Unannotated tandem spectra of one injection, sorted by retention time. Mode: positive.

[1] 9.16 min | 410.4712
> 10 %: m/z 410.4709 / 214.2512 / 184.0706 / 264.2658 / 408.4496 / 345.2177 / 321.3289
≤ 10 %: m/z 269.2211 / 348.3504 / 252.1333 / 242.2794 / 124.0686 / 159.1918 / 408.3397

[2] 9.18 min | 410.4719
> 10 %: m/z 410.4705 / 184.0699 / 264.2658 / 242.2817
≤ 10 %: m/z 223.1906 / 122.1146 / 132.1034 / 264.2314 / 195.1308 / 408.3371 / 109.0995 / 214.2529 / 243.2860 / 402.1427

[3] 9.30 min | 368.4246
> 10 %: m/z 368.4243 / 324.3288 / 103.0405 / 338.3680 / 284.2996 / 109.0975 / 289.2885 / 269.2932 / 267.1543 / 184.0743 / 296.3431 / 264.1509 / 111.1154 / 119.0870

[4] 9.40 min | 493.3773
> 10 %: m/z 451.3274 / 433.3198 / 434.3266 / 405.3246 / 406.3296 / 478.5294 / 268.2956 / 452.3389 / 493.3710 / 433.3620 / 184.1226 / 294.3171 / 272.3187 / 414.1176

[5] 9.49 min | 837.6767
> 10 %: m/z 184.0730 / 185.0764
≤ 10 %: m/z 483.5271 / 837.6745 / 410.4712 / 510.5566 / 496.5471 / 834.5933 / 522.5884 / 579.5366 / 137.1377 / 443.3711 / 186.0801 / 82.9339

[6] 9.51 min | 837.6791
> 10 %: m/z 184.0730 / 185.0726 / 782.5621
≤ 10 %: m/z 133.0853 / 783.5864 / 482.5280 / 235.1359 / 834.6197 / 483.5214 / 506.3432 / 517.3432 / 778.6107 / 776.6079 / 456.3293

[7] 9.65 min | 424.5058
> 10 %: m/z 424.5053 / 214.2543 / 105.0765 / 422.4897 / 151.1587 / 179.1899 / 184.0817 / 270.3196 / 185.2054 / 101.0627 / 305.3436 / 169.1640
≤ 10 %: m/z 109.1041 / 242.3064

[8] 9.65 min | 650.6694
> 10 %: m/z 264.2787 / 282.2899 / 265.2847 / 252.2778 / 368.4031 / 647.5015 / 195.2501 / 139.1671 / 378.3337 / 215.1281 / 351.1446 / 337.2491 / 321.2960 / 231.9349

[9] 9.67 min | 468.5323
> 10 %: m/z 468.5342 / 240.2783 / 254.2933 / 258.2878 / 268.3181
≤ 10 %: m/z 226.2618 / 466.5634 / 227.2693 / 431.4030 / 335.3281 / 448.4760 / 138.1022 / 211.2303 / 364.2047

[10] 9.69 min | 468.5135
> 10 %: m/z 468.5140 / 240.2661 / 244.2629 / 268.2974 / 226.2525 / 254.2849 / 466.5294 / 255.2880 / 109.0998
≤ 10 %: m/z 280.3022 / 269.3000 / 107.0869 / 386.2747 / 442.1745

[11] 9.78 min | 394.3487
> 10 %: m/z 394.3469 / 184.0698 / 134.0990 / 138.1035 / 377.2981 / 210.8548 / 280.1620 / 100.0400 / 135.1041 / 284.2961 / 305.2130 / 322.2491 / 337.1951 / 392.2194

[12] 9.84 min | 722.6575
> 10 %: m/z 184.0734 / 578.5231 / 719.8206 / 722.6514 / 579.5294 / 720.5848 / 718.8131 / 264.2650 / 510.5622 / 605.5521 / 170.8752
≤ 10 %: m/z 577.5001 / 321.2894 / 719.5061

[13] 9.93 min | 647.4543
> 10 %: m/z 264.2696 / 647.4602 / 282.2830 / 368.3881 / 252.2695 / 333.2069 / 535.3257 / 645.4709 / 290.2173 / 632.6235 / 110.0670 / 337.1133 / 644.6212 / 147.1214

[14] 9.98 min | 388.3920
> 10 %: m/z 388.3946 / 153.1654 / 121.0318 / 161.1312 / 352.1474 / 287.3034 / 325.3319 / 347.2592
≤ 10 %: m/z 277.2248 / 144.0837 / 312.1801 / 279.1842 / 286.3070 / 243.1433

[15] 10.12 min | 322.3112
> 10 %: m/z 322.3100 / 95.0867 / 98.0050 / 114.0380 / 320.3368 / 100.0205 / 170.0689
≤ 10 %: m/z 182.1488 / 224.1191 / 167.1471 / 243.1723 / 96.0801 / 110.0988 / 111.0876

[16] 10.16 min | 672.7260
> 10 %: m/z 672.7249 / 363.3522 / 385.4076 / 670.7317 / 228.2354 / 355.1908 / 386.4059 / 122.1217 / 470.4766 / 171.1763 / 260.1469 / 512.6694
≤ 10 %: m/z 335.2763 / 387.4102

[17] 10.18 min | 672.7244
> 10 %: m/z 672.7218 / 629.4677 / 46.0032 / 523.4551
≤ 10 %: m/z 199.1620 / 184.1009 / 133.1089 / 301.3486 / 502.5410 / 523.6689 / 539.5043 / 295.2816 / 119.0544 / 262.2958

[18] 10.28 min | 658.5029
> 10 %: m/z 225.0765 / 655.4910 / 656.4905 / 337.2044 / 549.3369 / 658.5059 / 179.0659 / 226.0813 / 243.0876 / 207.0654 / 264.2685 / 656.5861 / 328.2150 / 587.4838

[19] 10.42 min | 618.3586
> 10 %: m/z 521.2617 / 333.0941 / 523.2609 / 315.0766 / 335.0887 / 522.2619 / 264.2853 / 510.5918 / 108.0532
≤ 10 %: m/z 524.2657 / 547.5525 / 358.3220 / 521.3503 / 335.1237

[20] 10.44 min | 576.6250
> 10 %: m/z 576.6244 / 284.3563 / 256.3213 / 520.6973 / 573.7035 / 574.6776 / 124.1194 / 529.5706 / 492.6660 / 538.7607 / 198.1852 / 205.1526 / 521.3434 / 267.2393

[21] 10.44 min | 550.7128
> 10 %: m/z 550.7104 / 492.6599 / 510.6798 / 109.1217 / 256.3190 / 548.6836 / 264.3302 / 121.1251 / 493.6717 / 267.2393 / 149.1736 / 548.4760 / 290.2391 / 270.3343

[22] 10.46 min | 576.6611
> 10 %: m/z 576.6588 / 520.7214 / 333.1729 / 528.1473 / 309.2839 / 521.4243 / 161.1272 / 189.2107 / 130.1356 / 132.1418 / 280.1624 / 132.1688 / 211.1521 / 574.8046

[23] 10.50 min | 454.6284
> 10 %: m/z 183.1970 / 261.7885 / 111.1503 / 452.7272 / 397.6929 / 123.1512 / 277.3239 / 348.9128 / 121.1368 / 347.3807 / 336.3643 / 380.0364 / 288.1241 / 184.1238

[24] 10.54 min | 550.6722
> 10 %: m/z 264.3069 / 282.3529 / 254.3190 / 252.3066 / 282.3172 / 256.2995 / 135.1363 / 534.6442 / 270.3195 / 95.1002 / 296.3690
≤ 10 %: m/z 163.0753 / 247.2704 / 123.1402

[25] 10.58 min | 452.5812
> 10 %: m/z 226.2788 / 230.2801 / 254.3197 / 160.1030 / 123.1353 / 158.0670 / 269.2583 / 362.2051 / 373.0028 / 121.1164 / 212.2689 / 109.1312 / 225.2726 / 450.3587

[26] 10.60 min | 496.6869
> 10 %: m/z 496.6869
≤ 10 %: m/z 494.6757 / 97.1312 / 391.8431 / 312.2484 / 478.6701 / 286.2387 / 308.1202 / 135.1588 / 165.2078 / 167.1479 / 143.8435 / 111.1482 / 184.1887

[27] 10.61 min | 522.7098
> 10 %: m/z 522.7146 / 506.7165 / 510.9902 / 95.1158 / 137.1771 / 479.6761 / 504.7134 / 282.3544 / 451.1659 / 236.2991 / 482.6616 / 515.5754 / 239.2666 / 260.2693

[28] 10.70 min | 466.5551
> 10 %: m/z 466.5565 / 464.5411 / 240.2794 / 254.2926
≤ 10 %: m/z 193.0184 / 270.3267 / 450.5196 / 170.2004 / 287.1807 / 230.2616 / 244.2699 / 297.3597 / 242.3017 / 420.4752

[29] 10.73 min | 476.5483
> 10 %: m/z 476.5507 / 175.1805 / 434.5274 / 124.1033
≤ 10 %: m/z 267.3250 / 263.2711 / 350.3791 / 429.5277 / 474.4530 / 256.3005 / 281.3005 / 205.2272 / 433.9847 / 238.2860

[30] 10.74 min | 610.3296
> 10 %: m/z 355.1541 / 356.1540 / 239.1501 / 299.1311 / 357.1528 / 520.6971 / 285.0765 / 149.0803 / 300.1308 / 281.1170 / 590.7621 / 492.6559 / 554.7208 / 221.1394

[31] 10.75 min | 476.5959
> 10 %: m/z 319.3874 / 163.1467 / 155.1513 / 251.2153 / 307.3799 / 456.4973 / 181.1249 / 295.3495 / 208.1651 / 250.2803 / 279.1178 / 420.4825 / 474.4162 / 256.3172

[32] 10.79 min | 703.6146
> 10 %: m/z 703.6115 / 166.1173 / 184.1019 / 591.4697 / 149.1550 / 283.2223 / 462.3827 / 124.1066 / 350.2181 / 523.6463 / 591.5403 / 236.1011 / 700.7808 / 165.1428

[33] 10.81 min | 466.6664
> 10 %: m/z 466.6668
≤ 10 %: m/z 412.0525 / 310.2097 / 357.2010 / 149.0710 / 301.2898 / 446.3424 / 162.0134 / 342.7929 / 125.1127 / 433.0981 / 462.9291 / 276.0203 / 315.1949

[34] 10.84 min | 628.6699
> 10 %: m/z 560.6646 / 561.6675 / 562.6744
≤ 10 %: m/z 560.5976 / 626.5505 / 245.3015 / 461.9569 / 425.5184 / 229.0942 / 564.5568 / 467.5157 / 122.1366 / 151.1960 / 223.1333

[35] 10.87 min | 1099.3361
> 10 %: m/z 560.6669 / 561.6686 / 562.6738
≤ 10 %: m/z 438.7096 / 367.3994 / 564.7751 / 179.1845 / 536.4346 / 367.3460 / 447.3098 / 283.1237 / 192.1779 / 373.2836 / 546.6824

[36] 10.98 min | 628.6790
> 10 %: m/z 560.6701 / 561.6739 / 562.6713 / 560.7802
≤ 10 %: m/z 255.3039 / 95.1155 / 563.6917 / 532.5145 / 207.1504 / 369.4176 / 523.2010 / 626.5668 / 166.1396 / 628.6718

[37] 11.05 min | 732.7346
> 10 %: m/z 184.1288 / 466.6808 / 688.6572 / 687.6486 / 185.1306 / 510.7163 / 663.0771 / 551.4955 / 591.7293 / 197.1839 / 730.9070
≤ 10 %: m/z 132.1403 / 177.1663 / 265.0297

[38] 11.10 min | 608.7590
> 10 %: m/z 520.6591 / 608.7606 / 521.6646 / 284.3383 / 520.7072 / 312.3735 / 183.8863 / 122.1178 / 565.7321 / 135.0160 / 149.0709 / 606.7742 / 292.3058 / 345.0670

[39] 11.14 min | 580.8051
> 10 %: m/z 520.7348 / 493.6896 / 492.6909 / 512.7208 / 578.7141 / 524.6892 / 578.7781 / 510.7011 / 243.7885 / 511.6995 / 538.7526 / 113.0560 / 539.7292 / 125.1346

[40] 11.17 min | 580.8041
> 10 %: m/z 492.6961 / 520.7311 / 521.7241 / 577.6302 / 578.7806 / 510.7140 / 580.8040 / 522.7091 / 538.8005 / 336.3322 / 484.1678 / 338.9112 / 323.2666 / 493.6927

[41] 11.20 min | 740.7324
> 10 %: m/z 164.0541 / 740.7306 / 578.6918 / 697.6701 / 511.7073 / 203.2086 / 149.1736 / 395.2630 / 121.0057 / 341.4007 / 328.3982 / 115.1045 / 184.1296 / 333.2654

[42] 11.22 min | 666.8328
> 10 %: m/z 510.7099 / 630.7966 / 467.6716 / 538.7452 / 466.6673 / 483.6578 / 648.8182 / 511.7210 / 124.1268 / 144.1687 / 283.3499 / 664.6359 / 133.1222 / 185.0324

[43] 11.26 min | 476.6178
> 10 %: m/z 124.1212 / 429.4882 / 232.1639 / 276.2091 / 473.4587 / 429.4101 / 328.0985 / 370.3858 / 208.2295 / 265.2156 / 473.5385 / 343.3129 / 459.4078 / 215.0696

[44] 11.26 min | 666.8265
> 10 %: m/z 510.7103 / 133.1232 / 511.7126 / 663.9462 / 648.9091 / 551.4883 / 301.3767 / 538.7361 / 175.1974 / 630.8989 / 97.9203 / 283.2573 / 132.8550 / 630.6106

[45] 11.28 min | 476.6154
> 10 %: m/z 136.1320 / 222.1600 / 160.1499 / 123.1145 / 170.0344 / 109.1273 / 420.7507 / 419.2961 / 433.3922 / 317.7349 / 245.2793 / 433.4667 / 454.6512 / 136.0416

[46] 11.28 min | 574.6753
> 10 %: m/z 574.6733 / 572.6741 / 302.8039 / 305.2999 / 572.7427 / 572.7072 / 559.7219 / 150.1469 / 159.1626 / 232.0705 / 492.6850 / 566.7567 / 409.4420 / 527.5009

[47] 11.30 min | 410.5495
> 10 %: m/z 124.0541 / 281.2585 / 159.1981 / 184.1249 / 209.1727 / 102.1204 / 223.2137 / 172.2194 / 262.2656 / 352.3083 / 321.3571 / 187.1423 / 193.2094 / 158.1946

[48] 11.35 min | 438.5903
> 10 %: m/z 186.2353 / 308.8625 / 79.9538 / 163.1539 / 243.1962 / 408.0501 / 179.1689 / 185.0333 / 410.1009 / 228.2907 / 201.2594 / 307.1842 / 124.1198 / 200.2538

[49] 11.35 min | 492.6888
> 10 %: m/z 492.6876 / 490.6692 / 478.6693 / 399.0761 / 444.5248 / 115.1123 / 381.3692
≤ 10 %: m/z 278.7514 / 456.5172 / 490.8148 / 194.2175 / 490.4908 / 331.3897 / 375.8953

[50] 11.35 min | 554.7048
> 10 %: m/z 552.7101 / 552.7632 / 311.3813 / 554.7100 / 551.7939 / 466.6635 / 493.6974 / 520.7358 / 312.3868 / 551.7561 / 492.6934 / 493.7923 / 552.8182 / 253.9468

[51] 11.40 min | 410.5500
> 10 %: m/z 158.1983 / 186.2349 / 159.2003 / 172.2135 / 217.1730 / 225.1794 / 140.1848 / 212.2007 / 108.8811 / 137.1694 / 189.1803 / 354.3353 / 366.8345 / 310.2266

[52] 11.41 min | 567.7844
> 10 %: m/z 464.6511 / 510.7057 / 282.3543 / 521.7302 / 564.6895 / 520.7310 / 567.7773 / 492.6849 / 522.7300 / 549.4844 / 362.4005 / 565.6466 / 512.7076 / 103.1056

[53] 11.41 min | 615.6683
> 10 %: m/z 615.6694 / 152.0835 / 612.8439 / 369.4475 / 575.0927 / 133.1259 / 180.1761 / 189.1366 / 391.1449 / 123.1264 / 494.7027 / 243.2148 / 596.9171 / 483.6791

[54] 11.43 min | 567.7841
> 10 %: m/z 520.7235 / 510.7020 / 482.6609 / 564.8062 / 410.7226 / 103.9343 / 521.7256 / 511.7131 / 506.7019 / 123.1345 / 327.4042 / 136.9034 / 315.2736 / 564.7447

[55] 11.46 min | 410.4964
> 10 %: m/z 410.4957 / 158.1775 / 159.1793 / 186.2095 / 172.1868 / 140.1779 / 394.4692
≤ 10 %: m/z 98.1175 / 106.1028 / 166.1240 / 176.1961 / 252.3030 / 328.1975 / 155.9884

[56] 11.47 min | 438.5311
> 10 %: m/z 438.5291 / 293.1679 / 436.8081 / 249.2243 / 212.2390 / 214.1780 / 312.3615 / 347.1588 / 134.1252 / 170.2126 / 103.0980 / 154.1837 / 192.1608 / 242.2966

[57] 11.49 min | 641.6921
> 10 %: m/z 641.6911 / 520.7203 / 255.3074 / 575.6771 / 96.1105 / 283.3487 / 226.2335 / 353.3776 / 639.6509 / 111.1517 / 507.5374 / 420.4759 / 551.6970 / 497.6896

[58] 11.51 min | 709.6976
> 10 %: m/z 641.6928 / 466.6620 / 642.6926 / 566.7305 / 467.6599 / 184.1235 / 496.6814 / 607.5436 / 135.1577 / 705.9935 / 643.7191 / 109.1381 / 607.6099 / 255.3024

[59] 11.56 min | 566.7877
> 10 %: m/z 566.7863 / 510.7065 / 520.7346 / 422.9475 / 492.6884 / 151.1992 / 478.6829 / 511.7169 / 564.8120 / 564.6342 / 482.6790 / 521.7383 / 173.1864 / 506.7077

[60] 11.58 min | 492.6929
> 10 %: m/z 492.6924 / 490.6711 / 478.6743
≤ 10 %: m/z 124.1235 / 490.0960 / 209.1520 / 489.6583 / 152.1974 / 245.2204 / 201.1282 / 249.2153 / 356.2640 / 221.0148 / 388.0123

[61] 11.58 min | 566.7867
> 10 %: m/z 520.7293 / 566.7872 / 511.7131 / 466.6599 / 510.7107 / 521.7332 / 464.6509 / 564.7590 / 563.7443 / 506.7099 / 564.8024 / 563.7003 / 120.1170 / 464.7397

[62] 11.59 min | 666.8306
> 10 %: m/z 511.7336 / 510.7100 / 663.9460 / 630.8064 / 300.3717 / 511.7041 / 620.8033 / 520.7355 / 538.7401 / 399.3324 / 484.6783 / 334.2718 / 296.3151 / 153.1431

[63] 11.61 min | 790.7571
> 10 %: m/z 184.1257 / 511.7113 / 790.7549 / 510.7066 / 466.6644 / 482.6766 / 467.6612 / 164.0556 / 650.7020 / 124.1268 / 788.0362 / 123.1288 / 530.4545 / 597.7537

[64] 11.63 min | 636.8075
> 10 %: m/z 634.8995 / 510.6966 / 482.6673 / 339.3827 / 247.3085 / 619.7907 / 634.7012 / 309.3862 / 483.6671 / 618.7756 / 107.1165 / 211.2684 / 273.2253 / 618.7888

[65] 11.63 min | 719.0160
> 10 %: m/z 719.0135 / 577.6768 / 184.1245 / 466.6632 / 578.6868 / 579.6949 / 510.7059 / 717.0013 / 658.8016 / 218.2286 / 327.2976 / 715.8192 / 575.6924 / 701.0157

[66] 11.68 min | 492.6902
> 10 %: m/z 492.6917 / 478.6649
≤ 10 %: m/z 111.1482 / 490.6761 / 453.6558 / 381.1917 / 209.1628 / 489.5178 / 316.3611 / 420.9426 / 442.9222 / 234.9193 / 447.4146 / 97.1330

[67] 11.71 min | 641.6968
> 10 %: m/z 641.6965 / 337.3723 / 362.3955 / 508.6750 / 520.7241 / 553.6879 / 321.6602 / 188.1822 / 342.3973 / 411.3487 / 541.7490 / 290.2887 / 287.2852 / 359.3642

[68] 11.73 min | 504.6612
> 10 %: m/z 504.6577 / 501.6646 / 252.3067 / 502.6671 / 457.4975 / 280.3387 / 191.2324 / 358.3344 / 109.1308 / 230.2026 / 95.1120 / 150.1440 / 282.3161 / 272.3148

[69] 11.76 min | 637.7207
> 10 %: m/z 264.3045 / 265.3085 / 282.3139
≤ 10 %: m/z 250.2860 / 521.6542 / 256.2971 / 635.6768 / 582.6952 / 98.1186 / 251.0206 / 190.1391 / 283.3232 / 93.0830 / 482.5316

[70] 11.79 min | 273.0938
> 10 %: m/z 230.1388 / 148.0862 / 231.1456 / 188.1014 / 91.0564 / 214.1723 / 112.0928 / 137.1098 / 230.1754 / 174.0677 / 244.2012 / 53.8933 / 172.0883 / 190.0849

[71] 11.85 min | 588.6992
> 10 %: m/z 588.7008 / 517.5438 / 586.7601 / 568.1064 / 162.0994 / 350.3466
≤ 10 %: m/z 363.3668 / 444.1817 / 223.2032 / 251.1888 / 136.1355 / 229.1319 / 455.1977 / 541.6673

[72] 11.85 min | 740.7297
> 10 %: m/z 164.0551 / 466.6677 / 510.7028 / 740.7328 / 511.7179 / 257.1443 / 151.1339 / 599.6706 / 293.2176 / 353.8645 / 433.3545 / 467.6798 / 738.9973 / 165.0503

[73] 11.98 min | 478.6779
> 10 %: m/z 464.6577 / 478.6776 / 362.8165 / 307.9573 / 295.3648 / 435.9778 / 450.2862 / 344.9520 / 111.1521 / 154.1998 / 124.1235 / 410.9346 / 467.5686 / 257.0692

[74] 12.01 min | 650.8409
> 10 %: m/z 466.6776 / 492.7007 / 634.8489 / 648.9406 / 279.3215 / 589.7086 / 648.7916 / 196.2102 / 62.9648 / 335.2837 / 648.9088 / 170.1660 / 283.8352 / 132.1408

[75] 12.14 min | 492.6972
> 10 %: m/z 492.6966 / 478.6806 / 490.6813
≤ 10 %: m/z 124.1230 / 377.0002 / 135.1533 / 150.1689 / 191.9634 / 403.7664 / 267.3305 / 111.1158 / 200.2511 / 452.0071 / 152.1250

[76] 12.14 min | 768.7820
> 10 %: m/z 627.7199 / 628.7269 / 341.4047 / 184.1297 / 164.0528 / 629.7356 / 269.3021 / 342.4079 / 483.6749 / 161.1639 / 467.7127 / 538.7611 / 135.1579 / 331.3838

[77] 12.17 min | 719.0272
> 10 %: m/z 719.0330 / 577.6920 / 184.1272 / 578.6901 / 510.7082 / 579.6966 / 367.2703 / 717.0078 / 467.6823 / 166.1511 / 127.1714 / 340.3868
≤ 10 %: m/z 534.6043 / 146.0421

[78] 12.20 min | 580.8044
> 10 %: m/z 562.7562 / 492.6903 / 578.7578 / 311.3813 / 493.6961 / 413.4121 / 577.7697 / 510.7129 / 482.6605 / 207.7831 / 109.1373 / 151.1936 / 578.7995 / 265.3303

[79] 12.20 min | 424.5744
> 10 %: m/z 186.2401 / 205.0695 / 391.4823 / 172.2166 / 152.1264 / 111.1213 / 189.1736 / 317.2402 / 177.0662 / 193.1317 / 292.8792 / 366.8299 / 240.0953 / 322.2420

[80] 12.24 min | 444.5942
> 10 %: m/z 149.1797 / 124.1259 / 443.0434 / 265.2585 / 361.3680 / 220.2022 / 357.3429 / 107.1200 / 246.2580 / 247.2011 / 191.2234 / 402.3599 / 419.2673 / 274.2377

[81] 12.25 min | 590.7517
> 10 %: m/z 590.7503 / 167.1574 / 588.7171 / 163.1945 / 334.3999 / 532.6934 / 259.2220 / 124.1297 / 195.1848 / 222.2159 / 361.3869 / 538.7607 / 587.7462 / 587.6155

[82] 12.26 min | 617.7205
> 10 %: m/z 617.7207 / 615.7284 / 438.5260 / 150.1590 / 560.5248 / 452.6646 / 569.7030 / 149.1448 / 575.5548 / 193.0721 / 183.1744 / 479.3964 / 571.7263 / 122.1405

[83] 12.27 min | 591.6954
> 10 %: m/z 591.6963 / 538.7667 / 589.7285 / 166.1516 / 109.1115 / 506.6891 / 589.8176 / 306.3799 / 377.9161 / 574.7844 / 588.5966 / 109.1385 / 542.7021 / 139.1708

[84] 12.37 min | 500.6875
> 10 %: m/z 497.7170 / 498.7187 / 500.6860 / 479.6995 / 498.4919 / 245.3103
≤ 10 %: m/z 384.9396 / 159.1726 / 105.1095 / 130.8416 / 190.1629 / 480.7396 / 161.1831 / 330.2546

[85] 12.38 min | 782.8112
> 10 %: m/z 184.1313 / 597.6724 / 780.7957 / 781.0735 / 782.8091 / 644.7225 / 165.9849 / 643.7303 / 511.7198 / 598.7057 / 483.6856
≤ 10 %: m/z 641.7706 / 721.7027 / 45.0024

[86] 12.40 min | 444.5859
> 10 %: m/z 401.4227 / 149.0358 / 392.9202 / 109.1042 / 166.1451 / 345.3033 / 124.1211 / 159.1653 / 241.1597 / 161.1883 / 442.3898 / 109.1354 / 247.2396 / 193.2232

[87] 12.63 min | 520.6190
> 10 %: m/z 520.6184 / 518.6003 / 254.3042 / 256.2800 / 282.3322 / 482.5611 / 270.3329 / 272.3095 / 226.2645 / 137.1381 / 280.2786 / 286.3322 / 282.2962 / 506.5985

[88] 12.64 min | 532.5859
> 10 %: m/z 532.5853 / 284.3156 / 256.2814 / 530.5560 / 125.0987 / 490.5565 / 445.3991 / 161.0945 / 276.2816 / 141.1382 / 254.3048 / 266.2957 / 166.1058 / 293.0972

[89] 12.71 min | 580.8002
> 10 %: m/z 492.6904 / 493.6920 / 536.7298 / 562.7543 / 520.7280 / 494.7061 / 563.7491 / 482.6670 / 124.1500 / 465.6660 / 162.0613 / 248.7997 / 578.7403 / 480.5672

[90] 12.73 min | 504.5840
> 10 %: m/z 504.5835
≤ 10 %: m/z 256.3014 / 284.0672 / 111.1172 / 124.1042 / 280.3096 / 123.1221 / 441.3738 / 500.5789 / 166.1199 / 277.3096 / 293.3354 / 459.5152 / 386.3428

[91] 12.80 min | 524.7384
> 10 %: m/z 524.7378 / 522.7542
≤ 10 %: m/z 492.7006 / 506.7155 / 522.6762 / 464.6750 / 506.6836 / 493.7076 / 521.7668 / 504.6560 / 478.6747 / 483.6814 / 507.7272 / 506.8140

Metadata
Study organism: Pseudomonas aeruginosa group
Acquired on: maXis
Study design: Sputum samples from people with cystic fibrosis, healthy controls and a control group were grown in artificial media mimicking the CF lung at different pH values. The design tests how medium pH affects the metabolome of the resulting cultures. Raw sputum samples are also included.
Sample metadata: setting: pH 5; material: sputum culture in artificial CF medium
Dataset: WinCF pH Experiments
Keywords: cystic fibrosis
Accession: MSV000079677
